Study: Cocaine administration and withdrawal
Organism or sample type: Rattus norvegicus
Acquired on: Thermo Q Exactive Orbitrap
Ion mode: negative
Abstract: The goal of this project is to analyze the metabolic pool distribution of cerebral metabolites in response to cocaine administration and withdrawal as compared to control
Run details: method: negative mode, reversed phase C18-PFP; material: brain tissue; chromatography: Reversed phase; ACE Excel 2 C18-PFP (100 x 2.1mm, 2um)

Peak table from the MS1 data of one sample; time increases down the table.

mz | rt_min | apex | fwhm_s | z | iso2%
304.3 | 5.15 | 3.1e4 | 2 | - | -
235.3 | 5.15 | 2.2e4 | 2 | - | -
513.3 | 5.15 | 1.9e4 | 2 | - | -
305.3 | 5.15 | 1.5e4 | 3 | - | -
907.0 | 5.15 | 1.3e4 | 2 | - | -
580.4 | 5.15 | 6.9e3 | 4 | - | -
502.3 | 5.15 | 6.3e3 | 3 | - | -
474.9 | 5.16 | 4.9e4 | 2 | - | -
457.3 | 5.16 | 3.7e4 | 2 | - | -
402.2 | 5.16 | 3.4e4 | 2 | - | -
381.3 | 5.16 | 2.6e4 | 3 | 1 | -
447.5 | 5.16 | 1.7e4 | 5 | - | -
805.8 | 5.16 | 1.2e4 | 1 | - | -
869.2 | 5.16 | 1.1e4 | 1 | - | -
143.1 | 5.16 | 1.1e4 | 4 | - | -
344.4 | 5.16 | 1.1e4 | 6 | - | -
489.3 | 5.16 | 1.1e4 | 4 | - | -
518.3 | 5.16 | 9.1e3 | 3 | - | -
440.2 | 5.16 | 8.3e3 | 4 | - | -
851.9 | 5.16 | 8.3e3 | 2 | - | -
690.5 | 5.16 | 6.5e3 | 4 | - | -
203.3 | 5.16 | 3.4e4 | 2 | - | -
229.2 | 5.16 | 2.1e4 | 1 | - | -
157.1 | 5.16 | 2.0e4 | 3 | - | -
484.5 | 5.16 | 1.9e4 | 3 | - | -
515.4 | 5.16 | 1.8e4 | 2 | - | -
522.5 | 5.16 | 1.3e4 | 4 | - | -
855.9 | 5.16 | 1.2e4 | 3 | 1 | -
460.3 | 5.16 | 1.2e4 | 4 | - | -
749.5 | 5.16 | 1.1e4 | 3 | - | -
520.3 | 5.16 | 1.0e4 | 3 | - | -
607.6 | 5.16 | 9.7e3 | 4 | - | -
882.1 | 5.16 | 9.4e3 | 2 | - | -
476.4 | 5.16 | 9.3e3 | 4 | - | -
587.3 | 5.16 | 8.7e3 | 5 | - | -
641.4 | 5.16 | 7.8e3 | 4 | - | -
977.2 | 5.16 | 7.6e3 | 3 | - | -
743.3 | 5.16 | 7.5e3 | 3 | - | -
473.4 | 5.16 | 7.4e3 | 2 | - | -
726.4 | 5.16 | 6.7e3 | 4 | - | -
